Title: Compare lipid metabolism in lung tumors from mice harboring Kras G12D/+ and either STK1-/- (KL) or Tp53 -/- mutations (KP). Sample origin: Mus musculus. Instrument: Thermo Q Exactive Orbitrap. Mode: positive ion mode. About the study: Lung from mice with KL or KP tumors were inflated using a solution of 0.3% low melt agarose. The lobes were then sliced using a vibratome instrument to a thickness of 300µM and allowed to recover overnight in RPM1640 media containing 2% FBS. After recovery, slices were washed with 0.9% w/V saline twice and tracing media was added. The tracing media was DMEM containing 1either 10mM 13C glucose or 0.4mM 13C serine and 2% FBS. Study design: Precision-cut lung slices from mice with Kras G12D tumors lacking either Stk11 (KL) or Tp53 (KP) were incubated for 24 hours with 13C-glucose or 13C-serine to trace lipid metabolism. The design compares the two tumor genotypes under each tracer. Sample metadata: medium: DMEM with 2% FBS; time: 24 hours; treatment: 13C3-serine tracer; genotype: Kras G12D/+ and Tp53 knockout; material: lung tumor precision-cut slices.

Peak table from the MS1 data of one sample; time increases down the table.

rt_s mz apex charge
558 621.481 6.9e5 1
559 948.330 8.0e5 1
563 657.235 8.2e5 1
565 598.431 7.4e5 1
566 775.617 5.9e5 1
567 695.629 3.7e6 1
567 960.911 7.7e5 1
567 641.595 6.2e5 1
570 772.549 7.7e5 1
570 635.497 2.1e6 1
570 672.563 6.7e5 1
571 595.504 3.4e6 1
572 508.436 3.1e6 1
573 702.213 1.2e6 1
577 925.520 1.2e6 1
581 604.434 1.2e6 1
581 823.658 6.4e5 1
581 1073.924 9.6e5 1
584 721.645 1.1e6 1
584 986.926 6.0e5 1
587 748.549 2.3e6 1
589 827.708 2.0e6 1
589 799.677 1.4e6 1
589 826.617 9.2e5 1
589 798.586 5.8e5 1
590 606.476 2.1e6 1
590 803.543 9.6e5 1
590 581.525 5.6e5 -
595 673.589 3.6e6 1
595 849.755 1.3e6 -
595 852.704 1.0e6 1
598 597.520 1.3e6 1
600 927.535 1.2e6 1
601 606.449 5.5e5 1
602 512.197 1.1e6 1
602 849.691 2.2e6 1
602 799.677 1.4e6 1
602 860.314 1.3e6 1
602 832.958 1.0e6 2
603 1153.720 6.6e5 1
605 759.929 1.4e6 2
605 722.533 8.5e5 1
606 510.451 5.6e6 1
606 657.235 4.8e6 1
606 862.625 2.5e6 1
606 1540.835 1.3e6 1
606 1518.853 1.0e6 1
606 1065.704 8.5e5 1
607 668.634 5.5e6 1
608 580.433 1.9e6 1
608 774.564 1.3e6 -
609 521.456 1.7e6 1
609 775.567 6.8e5 -
610 694.501 1.5e6 1
610 647.645 5.8e5 1
610 776.232 1.1e6 1
611 645.627 1.5e6 1
611 761.638 8.0e5 1
611 538.387 7.3e5 1
611 962.926 2.4e6 1
611 571.397 6.2e5 1
611 924.783 5.9e5 -
611 881.779 5.9e5 -
611 984.908 5.5e5 1
612 749.543 9.6e5 1
612 908.766 6.9e5 1
612 566.441 6.1e5 1
612 664.602 6.1e5 -
612 902.720 5.7e5 1
612 950.817 1.2e6 -
612 522.472 1.2e6 1
612 797.733 7.0e5 1
613 905.756 4.6e6 1
613 920.770 1.3e6 1
613 571.471 9.6e5 1
613 880.775 9.5e5 -
613 775.490 5.7e5 1
613 844.739 5.7e6 1
613 897.765 4.4e6 1
613 924.801 4.1e6 1
613 894.755 4.0e6 1
613 927.811 3.8e6 1
613 606.449 3.6e6 1
613 968.770 2.7e6 1
613 971.780 2.7e6 1
613 823.749 2.0e6 -
613 874.786 2.0e6 1
613 877.796 1.9e6 1
613 923.780 1.9e6 -
613 737.640 1.9e6 1
613 820.739 1.6e6 1
613 1169.715 9.9e5 1
613 930.790 9.2e5 1
613 942.823 8.4e5 -
613 953.827 8.2e5 1
613 930.847 8.2e5 -
613 735.624 8.0e5 1
613 862.785 5.8e5 1
613 873.764 5.4e5 -
614 870.754 6.6e5 1
614 651.495 9.7e5 1
614 1178.719 5.7e5 1
615 646.540 1.6e6 1
615 1153.719 1.2e6 1
615 722.532 1.1e6 1
615 1156.738 1.2e6 1
615 564.401 7.8e5 1
616 759.621 3.0e6 1
616 757.606 8.7e5 1
616 698.495 6.4e5 -
616 798.563 1.0e6 -
617 632.463 9.5e5 -
618 743.626 9.9e5 -
618 747.536 7.8e5 -
618 737.516 6.0e5 -
619 547.472 3.4e6 1
619 741.467 8.7e5 1
619 723.661 9.7e5 -
620 889.499 3.7e6 1
620 736.513 1.3e6 -
620 800.533 9.1e5 1
620 719.486 8.7e5 1
620 817.560 6.5e5 -
621 867.517 4.0e6 1
621 831.495 3.4e6 1
621 796.548 9.8e5 1
621 898.543 5.8e5 1
621 536.467 2.6e6 1
621 772.548 1.7e6 1
622 865.499 1.4e6 -
622 825.506 2.9e6 1
622 860.543 2.9e6 1
622 843.518 1.5e6 1
622 807.495 1.2e6 1
622 580.514 1.1e6 1
623 752.506 1.9e6 -
623 783.564 1.0e6 1
623 585.240 7.5e5 1
623 836.543 5.9e6 1
623 819.517 3.5e6 1
623 841.499 3.1e6 1
623 750.564 9.7e5 1
623 850.542 9.7e5 1
623 833.517 7.5e5 1
623 866.502 6.8e5 -
624 783.495 2.8e6 1
624 590.480 7.6e5 1
624 587.512 1.7e6 1
624 1171.731 5.6e5 1
625 547.519 3.2e6 1
625 992.739 9.8e5 1
626 753.507 2.4e6 1
626 771.517 1.1e6 1
626 788.544 1.1e6 1
626 793.499 1.0e6 1
626 759.495 5.6e5 -
626 735.495 1.2e6 1
627 729.543 2.0e6 1
627 734.499 1.1e6 -
627 810.528 8.4e5 -
627 632.465 5.2e6 1
627 989.945 2.3e6 1
627 934.640 1.8e6 1
627 673.528 1.6e6 1
627 621.488 9.9e5 1
627 579.509 5.6e5 -
628 725.512 1.8e6 1
628 874.544 4.0e6 1
628 857.517 3.2e6 1
628 879.499 1.5e6 1
628 948.559 8.4e5 1
629 762.528 5.0e6 1
629 988.941 2.9e6 -
629 814.543 9.3e5 1
629 745.501 2.5e6 1
629 767.483 1.9e6 1
629 851.522 1.4e6 1
629 748.548 1.4e6 1
629 891.516 5.9e5 1
630 886.560 1.6e6 1
631 847.748 6.1e6 1
631 924.559 2.1e6 1
631 907.533 1.0e6 1
631 907.763 9.5e5 -
631 869.534 6.4e5 1
631 844.738 5.6e6 -
631 638.556 6.6e5 1
631 594.449 6.5e5 1
632 881.516 1.0e6 1
632 905.514 7.4e5 -
632 695.502 6.3e5 1
632 876.560 3.4e6 1
632 900.560 3.4e6 -
632 859.533 2.2e6 -
632 884.542 2.2e6 -
632 673.589 1.6e6 1
633 776.580 1.4e6 1
633 695.486 5.0e6 1
633 717.467 4.3e6 1
634 671.503 1.7e6 1
